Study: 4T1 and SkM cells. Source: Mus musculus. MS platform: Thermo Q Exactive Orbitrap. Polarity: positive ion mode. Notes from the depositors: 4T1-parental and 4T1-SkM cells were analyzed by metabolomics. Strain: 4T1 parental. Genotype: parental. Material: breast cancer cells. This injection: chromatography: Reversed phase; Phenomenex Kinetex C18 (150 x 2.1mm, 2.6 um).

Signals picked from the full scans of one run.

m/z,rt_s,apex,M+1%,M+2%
239.118,186,1.8e3,-,-
206.139,186,1.6e3,-,-
375.214,186,4.6e4,-,-
473.250,186,4.7e3,-,-
410.848,186,4.2e3,-,-
342.860,186,3.9e3,-,-
337.143,186,2.2e3,-,-
307.167,186,2.0e3,-,-
307.188,186,2.0e3,-,-
351.193,186,1.6e3,-,-
141.994,186,1.5e3,-,-
83.085,187,1.7e3,-,-
358.834,187,1.5e3,-,-
336.301,188,7.5e3,-,-
81.988,188,3.3e3,-,-
102.077,188,1.6e3,-,-
97.040,188,1.5e3,-,-
198.185,188,1.5e3,-,-
100.063,188,9.6e3,-,-
105.954,188,4.5e3,-,-
478.835,188,2.7e3,-,-
274.873,189,8.9e3,-,-
372.251,189,3.0e3,-,-
494.808,189,2.7e3,-,-
466.373,189,2.3e3,-,-
256.152,189,2.2e3,-,-
360.310,189,2.1e3,-,-
814.687,189,2.0e3,-,-
268.263,189,1.7e3,-,-
224.992,189,3.1e3,-,-
160.097,189,2.2e3,-,-
122.060,189,2.1e3,-,-
130.065,189,1.8e3,-,-
77.038,189,1.5e3,-,-
125.084,190,9.7e3,-,-
382.316,190,2.4e3,-,-
89.115,190,1.6e3,-,-
75.063,190,1.6e3,-,-
71.060,190,2.3e3,-,-
136.048,190,1.7e3,-,-
114.128,190,1.6e3,-,-
165.138,191,2.1e3,-,-
247.166,191,1.9e3,-,-
356.277,191,5.8e3,25,-
708.511,191,3.9e3,-,-
105.104,191,2.1e3,-,-
209.018,191,1.8e3,-,-
259.115,191,1.7e3,-,-
423.350,191,1.6e3,-,-
129.066,192,1.6e3,-,-
353.121,192,2.4e3,-,-
132.065,192,2.0e3,-,-
190.902,192,2.0e3,-,-
186.185,192,2.0e3,-,-
419.315,192,1.9e3,-,-
123.941,192,1.5e3,-,-
140.991,193,2.0e3,-,-
211.123,193,1.8e3,-,-
200.165,193,1.7e3,-,-
438.379,193,1.7e3,-,-
213.983,193,1.4e3,-,-
143.118,193,4.5e3,-,-
90.091,193,2.9e3,-,-
214.150,193,1.7e3,-,-
172.103,194,5.9e3,-,-
145.979,194,2.7e3,-,-
736.542,194,2.2e3,-,-
355.322,194,1.8e3,-,-
462.861,194,1.7e3,-,-
126.093,194,1.6e3,-,-
117.102,194,3.0e3,-,-
239.118,194,2.4e3,-,-
127.123,194,1.7e3,-,-
307.167,194,1.6e3,-,-
194.118,194,1.5e3,-,-
74.096,195,2.7e5,-,-
81.045,195,1.3e5,-,-
113.071,195,1.0e5,-,-
140.082,195,4.1e4,-,-
99.055,195,3.4e4,-,-
72.044,195,5.5e3,-,-
87.092,195,5.4e3,-,-
110.071,195,4.7e3,-,-
72.081,195,4.2e3,-,-
68.050,195,4.0e3,-,-
111.092,195,3.9e3,-,-
100.039,195,3.8e3,-,-
120.056,195,2.5e3,-,-
182.985,195,1.7e3,-,-
324.326,195,1.6e3,-,-
284.295,196,8.1e3,-,-
310.310,196,4.3e4,23,-
91.006,196,1.1e4,-,-
482.405,196,2.2e3,-,-
185.092,196,1.7e3,-,-
230.140,196,1.7e3,-,-
102.128,197,1.0e4,-,-
276.281,197,5.2e3,-,-
288.253,197,3.1e3,-,-
410.848,197,2.6e3,-,-
162.907,197,2.3e3,-,-
139.915,197,2.0e3,-,-
364.357,197,2.0e3,-,-
735.572,197,1.7e3,-,-
111.066,197,1.7e3,-,-
75.100,197,1.1e4,-,-
312.251,198,2.2e3,-,-
342.337,198,2.1e3,-,-
266.842,198,1.7e3,-,-
165.983,198,1.6e3,-,-
135.079,198,3.0e3,-,-
290.269,199,2.1e5,17,2
100.063,199,8.7e3,-,-
85.040,199,6.5e3,-,-
112.520,199,3.5e3,-,-
492.302,199,2.2e3,-,-
377.326,199,2.0e3,-,-
304.300,199,2.0e3,-,-
378.900,199,1.8e3,-,-
214.150,199,1.5e3,-,-
126.094,199,2.0e3,-,-
178.036,199,1.8e3,-,-
84.057,200,1.4e4,7,-
98.919,200,2.7e3,-,-
137.082,200,1.7e3,-,-
90.507,200,5.8e3,-,-
206.886,200,3.0e3,-,-
175.002,200,1.9e3,-,-
123.971,201,1.5e3,-,-
185.007,201,1.5e3,-,-
336.326,202,6.1e3,-,-
85.048,202,2.2e3,-,-
98.961,202,1.9e3,-,-
122.060,202,1.5e3,-,-
85.076,203,1.6e3,-,-
195.088,203,1.6e3,-,-
120.056,203,1.5e3,-,-
256.152,203,2.2e3,-,-
96.056,203,1.9e3,-,-
83.085,203,1.7e3,-,-
149.023,204,2.3e3,-,-
128.082,204,2.1e3,-,-
138.017,204,1.7e3,-,-
120.025,204,7.2e3,-,-
133.033,204,2.9e3,-,-
112.520,204,2.2e3,-,-
107.967,204,1.9e3,-,-
327.933,204,1.8e3,-,-
316.285,205,5.9e3,-,-
813.683,205,2.2e3,-,-
89.071,205,2.1e3,-,-
274.873,206,5.9e3,-,-
256.263,206,2.3e3,-,-
144.102,206,1.7e3,-,-
354.319,206,6.4e3,-,-
356.256,206,3.9e3,-,-
394.874,206,1.8e3,-,-
443.334,206,1.8e3,-,-
70.048,206,1.5e3,-,-
318.300,207,2.3e5,-,-
429.240,207,1.1e4,29,-
340.358,207,7.0e3,32,-
366.373,207,6.7e3,31,-
320.307,207,4.8e3,-,-
419.315,207,1.6e3,-,-
391.284,207,4.8e4,30,-
413.266,207,1.1e4,-,-
149.023,207,6.9e3,-,-
709.514,207,2.5e3,-,-
335.198,207,2.4e3,-,-
214.150,207,1.9e3,-,-
144.957,207,1.7e3,-,-
147.977,207,1.7e3,-,-
127.050,207,1.7e3,-,-
259.152,207,1.6e3,-,-
304.300,207,1.6e3,-,-
128.143,207,1.6e3,-,-
179.093,208,1.4e4,-,-
100.063,208,1.3e4,-,-
85.040,208,1.2e4,-,-
91.006,208,8.9e3,-,-
94.053,208,6.3e3,-,-
610.184,208,4.3e3,61,-
663.453,208,3.5e3,-,-
153.090,208,3.5e3,-,-
736.541,208,3.0e3,-,-
135.079,208,2.3e3,-,-
340.348,208,1.5e3,-,-
492.302,208,1.5e3,-,-
708.512,209,6.7e3,-,-
152.017,209,1.6e3,-,-
327.933,209,2.5e3,-,-
126.093,209,2.1e3,-,-
158.118,209,1.7e3,-,-
135.067,209,1.7e3,-,-
209.018,209,1.5e3,-,-
172.152,210,7.0e3,-,-
158.964,210,5.3e3,-,-
643.587,210,2.6e3,-,-
364.357,210,2.3e3,-,-
165.114,210,2.0e3,-,-
72.044,210,1.6e3,-,-
301.285,210,1.6e3,-,-
680.480,210,1.5e3,-,-
664.456,210,2.6e3,-,-
198.004,210,1.6e3,-,-
162.128,210,1.6e3,-,-
789.619,211,2.1e3,-,-
112.896,212,1.1e4,-,-
91.006,212,9.5e3,-,-
108.949,212,2.0e3,-,-
335.198,212,2.3e3,-,-
230.955,212,2.0e3,-,-
98.060,212,1.9e3,-,-
231.928,212,1.6e3,-,-
233.994,212,1.5e3,-,-
140.082,213,3.3e4,-,-
518.339,213,7.8e3,37,-
137.082,213,4.5e3,-,-
138.066,213,2.9e3,-,-
197.103,213,2.5e3,-,-
106.086,213,2.1e3,-,-
148.087,213,1.9e3,-,-
100.063,213,2.4e5,-,-
85.040,213,2.1e5,-,-
81.045,213,5.2e4,-,-
179.093,213,3.4e4,-,-
99.055,213,2.0e4,-,-
459.302,213,1.2e4,29,-
94.053,213,1.0e4,-,-
125.084,213,8.5e3,-,-
112.063,213,7.6e3,-,-
68.050,213,7.6e3,-,-
504.360,213,6.7e3,-,-
476.329,213,6.3e3,-,-
176.106,213,4.1e3,-,-
135.079,213,3.5e3,-,-
394.874,213,2.3e3,-,-
333.204,213,1.7e3,-,-
203.934,213,1.6e3,-,-
326.887,214,3.1e3,-,-
133.033,214,4.8e3,-,-
79.990,215,2.4e4,-,-
106.951,215,1.8e4,-,-
102.077,215,1.6e3,-,-
158.964,215,6.4e3,-,-
531.407,215,3.3e3,-,-
152.022,215,3.2e3,-,-
443.334,215,2.4e3,-,-
321.146,215,2.4e3,-,-
319.224,215,2.2e3,-,-
453.167,215,2.0e3,-,-
453.343,215,1.6e3,-,-
127.123,215,1.5e3,-,-
167.093,216,2.7e3,-,-
253.178,216,1.5e3,-,-
133.033,216,3.9e3,-,-
186.987,216,1.9e3,-,-
126.093,216,1.7e3,-,-
100.039,216,1.6e3,-,-
160.097,216,1.6e3,-,-
114.893,217,3.4e3,-,-
337.143,217,2.3e3,-,-
132.535,217,2.0e3,-,-
130.533,217,1.7e3,-,-
236.989,217,1.7e3,-,-
137.116,217,1.6e3,-,-
419.315,217,1.5e3,-,-
88.112,217,1.6e4,-,-
190.912,217,7.2e3,-,-
406.353,217,6.2e3,-,-
112.519,218,4.3e3,-,-
186.185,218,2.1e3,-,-
169.089,218,1.9e3,-,-
114.128,218,1.7e3,-,-
74.071,219,8.8e3,-,-
103.070,219,2.1e3,-,-
145.979,219,1.7e3,-,-
141.989,219,1.6e3,-,-
194.154,219,1.4e3,-,-
91.006,219,1.1e4,-,-
167.101,219,1.5e3,-,-
342.337,220,3.1e3,-,-
358.835,220,1.6e3,-,-
104.054,220,1.4e3,-,-
128.143,220,1.4e3,-,-
377.212,221,2.1e3,-,-
138.056,221,1.4e3,-,-
182.985,221,1.7e3,-,-
100.063,222,1.1e4,-,-
85.040,222,1.0e4,-,-
94.053,222,8.2e3,-,-
153.090,222,2.1e3,-,-
114.074,222,1.7e3,-,-
171.076,222,1.6e3,-,-
102.077,222,1.5e3,-,-
84.057,223,1.3e4,-,-
364.357,223,1.1e4,22,-
125.107,223,1.7e3,-,-
218.983,223,1.5e3,-,-
122.060,223,1.5e3,-,-
91.006,223,1.0e4,-,-
178.036,223,2.1e3,-,-
462.860,223,1.8e3,-,-
152.017,224,1.6e3,-,-
134.071,224,1.5e3,-,-
250.147,225,2.5e3,-,-
443.334,225,2.3e3,-,-
256.263,225,1.5e3,-,-
140.011,226,7.9e4,-,-
103.050,226,3.0e4,-,-
153.045,226,6.9e3,-,-
216.981,227,2.4e5,-,-
98.984,227,7.9e4,-,-
218.978,227,7.8e4,-,-
175.955,227,5.7e4,-,-
172.976,227,3.9e4,-,-
786.600,227,2.4e4,-,-
760.584,227,1.4e4,-,-
340.282,227,3.5e5,-,-
84.057,227,3.3e5,-,-
162.907,227,2.5e5,-,-
296.256,227,2.5e5,16,-
82.945,227,1.8e5,-,-
88.068,227,1.1e5,-,-
107.967,227,9.6e4,-,-
110.071,228,3.2e5,-,-
384.308,228,2.1e5,-,-
222.954,228,1.5e5,-,-
249.915,228,1.4e5,-,-
106.950,228,1.4e5,-,-
109.076,228,1.4e5,-,-
317.902,228,1.1e5,-,-
100.112,228,4.0e5,-,-
308.890,228,3.7e5,-,-
240.902,228,3.6e5,-,-
125.082,228,3.4e5,-,-
88.112,228,2.2e5,-,-
75.094,228,1.5e5,-,-
182.962,228,1.5e5,-,-
125.071,228,1.4e5,-,-
127.087,228,1.3e5,-,-
108.081,228,1.3e5,-,-
248.163,228,1.3e5,-,-
136.062,228,1.3e5,-,-
265.177,228,1.2e5,-,-
272.258,228,1.1e5,-,-
73.076,228,8.7e4,-,-
230.140,228,4.2e5,-,-
304.922,228,3.8e5,-,-
190.957,228,3.8e5,-,-
223.015,228,3.3e5,-,-
176.143,228,3.2e5,-,-
178.134,228,2.8e5,-,-
290.269,228,2.8e5,-,-
139.539,228,2.7e5,-,-
166.097,228,2.6e5,-,-
194.986,228,2.5e5,-,-
135.031,228,2.5e5,-,-
65.019,228,2.4e5,-,-
300.289,228,2.3e5,-,-
138.103,228,1.9e5,-,-
148.112,228,1.6e5,-,-
159.986,229,4.2e5,-,-
131.024,229,4.1e5,-,-
168.994,229,3.7e5,-,-
326.879,229,3.4e5,-,-
188.958,229,3.4e5,-,-
236.460,229,3.0e5,-,-
213.010,229,2.8e5,-,-
93.503,229,2.7e5,-,-
127.968,229,2.7e5,-,-
202.010,229,2.7e5,-,-
190.489,229,2.5e5,-,-
124.964,229,2.3e5,-,-
92.005,229,2.1e5,-,-
142.981,229,2.0e5,-,-
113.515,229,1.9e5,-,-
255.944,229,4.1e5,-,-
315.941,229,4.0e5,-,-
162.983,229,3.8e5,-,-
311.946,229,3.6e5,-,-
118.047,229,3.4e5,-,-
117.026,229,3.2e5,-,-
83.517,229,3.1e5,-,-
99.969,229,3.0e5,-,-
177.490,229,2.9e5,-,-
236.957,229,2.9e5,-,-
131.156,229,2.7e5,-,-
90.007,229,2.7e5,-,-
221.994,229,2.4e5,-,-
95.060,229,2.2e5,-,-
244.022,229,2.1e5,-,-
126.542,229,2.1e5,-,-
232.004,229,2.0e5,-,-
176.498,229,2.0e5,-,-
103.034,229,2.0e5,-,-
133.930,229,1.7e5,-,-
194.154,229,1.6e5,-,-
92.522,229,1.6e5,-,-
